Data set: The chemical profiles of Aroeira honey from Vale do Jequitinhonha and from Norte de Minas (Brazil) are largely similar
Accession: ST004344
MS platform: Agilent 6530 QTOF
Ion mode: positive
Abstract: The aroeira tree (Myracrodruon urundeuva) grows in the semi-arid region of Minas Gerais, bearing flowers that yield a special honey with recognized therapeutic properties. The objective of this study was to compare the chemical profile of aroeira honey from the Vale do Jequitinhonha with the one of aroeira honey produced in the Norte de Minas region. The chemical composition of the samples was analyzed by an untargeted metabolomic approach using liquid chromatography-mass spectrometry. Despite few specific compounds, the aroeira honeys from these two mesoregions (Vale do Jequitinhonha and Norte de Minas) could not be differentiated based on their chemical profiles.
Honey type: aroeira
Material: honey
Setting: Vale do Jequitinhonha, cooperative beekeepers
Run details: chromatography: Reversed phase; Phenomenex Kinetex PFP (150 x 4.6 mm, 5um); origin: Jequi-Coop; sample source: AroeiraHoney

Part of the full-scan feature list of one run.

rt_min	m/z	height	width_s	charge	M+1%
2.40	265.050	4.8e3	3	-	-
2.40	219.018	4.7e3	5	-	-
2.40	187.019	4.6e3	3	-	-
2.40	451.030	4.1e3	5	-	-
2.40	348.130	3.9e3	5	-	-
2.40	307.060	3.8e3	3	-	-
2.40	508.164	3.8e3	3	-	-
2.40	337.174	3.5e3	4	-	-
2.40	130.050	9.8e4	3	1	6
2.40	200.044	3.9e4	5	2	12
2.40	158.997	2.5e4	4	1	5
2.40	174.969	2.1e4	3	1	7
2.40	494.198	1.1e4	3	1	20
2.40	293.085	8.5e3	3	-	-
2.40	247.040	7.4e3	3	-	-
2.40	234.991	6.4e3	3	-	-
2.40	186.969	6.1e3	3	-	-
2.40	201.007	6.0e3	7	-	-
2.40	157.008	6.0e3	3	-	-
2.40	102.055	5.8e3	3	-	-
2.40	145.010	5.6e3	3	-	-
2.40	295.012	4.4e3	3	-	-
2.40	252.108	4.1e3	4	-	-
2.40	219.047	4.1e3	4	-	-
2.40	170.034	4.0e3	5	-	-
2.40	325.072	3.8e3	4	-	-
2.40	161.029	3.8e3	5	-	-
2.40	216.980	3.8e3	3	-	-
2.41	250.093	3.8e4	3	1	10
2.41	383.114	1.0e4	5	-	-
2.41	232.082	9.6e3	4	1	11
2.41	187.079	5.4e3	3	-	-
2.41	261.029	4.4e3	2	-	-
2.41	251.094	4.2e3	3	-	-
2.42	203.053	2.3e5	6	1	6
2.42	362.098	1.7e5	3	2	29
2.42	533.155	4.4e4	3	2	38
2.42	281.072	3.6e4	7	-	-
2.42	371.101	1.9e4	2	2	27
2.42	370.086	1.4e4	3	-	-
2.42	354.108	1.3e4	2	2	44
2.42	321.050	6.9e3	3	-	-
2.42	709.198	6.7e3	3	-	-
2.42	277.001	6.2e3	3	-	-
2.42	364.096	5.7e3	2	-	-
2.42	397.044	5.6e3	2	-	-
2.42	337.022	5.5e3	2	-	-
2.42	452.125	5.0e3	3	-	-
2.42	704.716	4.3e3	2	-	-
2.42	211.070	3.8e3	2	-	-
2.42	547.146	3.8e3	3	-	-
2.43	443.125	2.9e4	3	2	33
2.43	524.151	1.2e4	4	2	40
2.43	259.093	9.4e3	4	-	-
2.43	614.182	7.8e3	2	2	41
2.43	776.236	5.6e3	3	2	47
2.43	541.144	4.8e3	3	2	38
2.43	435.134	4.6e3	4	2	42
2.43	277.104	4.5e3	4	-	-
2.43	451.112	4.3e3	2	-	-
2.43	695.208	4.3e3	3	2	56
2.43	308.134	3.7e3	13	-	-
2.44	191.039	2.6e4	7	-	-
2.44	188.092	3.6e3	6	-	-
2.45	234.098	2.8e4	8	1	13
2.45	216.088	5.5e3	7	-	-
2.45	201.051	5.1e3	3	-	-
2.45	205.064	6.8e3	4	-	-
2.45	282.077	5.2e3	6	2	23
2.45	192.046	4.7e3	2	-	-
2.46	365.108	9.4e5	12	1	14
2.46	104.107	1.7e5	3	1	6
2.46	381.080	7.9e4	11	1	14
2.46	248.114	9.3e3	8	1	15
2.46	182.034	9.0e3	6	2	18
2.46	329.086	7.4e3	5	-	-
2.46	180.087	4.8e3	7	-	-
2.46	146.023	3.6e3	4	-	-
2.47	347.096	2.3e5	4	1	13
2.47	509.149	1.7e5	4	1	19
2.47	291.120	1.1e5	5	1	13
2.47	309.130	1.0e5	5	1	13
2.47	363.071	2.2e4	4	-	-
2.47	504.193	1.9e4	7	1	22
2.47	225.086	1.4e4	6	-	-
2.47	525.124	1.4e4	5	1	22
2.47	170.997	9.1e3	5	-	-
2.47	255.097	7.4e3	6	-	-
2.47	256.082	7.2e3	5	-	-
2.47	147.077	4.4e3	3	-	-
2.47	238.072	4.2e3	6	-	-
2.47	159.077	4.1e3	6	-	-
2.47	266.124	4.0e3	8	-	-
2.47	125.023	3.9e3	8	-	-
2.47	191.541	3.8e3	6	-	-
2.48	273.109	7.5e4	5	1	13
2.48	145.050	6.2e4	6	-	-
2.48	342.140	2.7e4	5	1	19
2.48	289.093	2.2e4	6	-	-
2.48	272.067	1.8e4	6	2	22
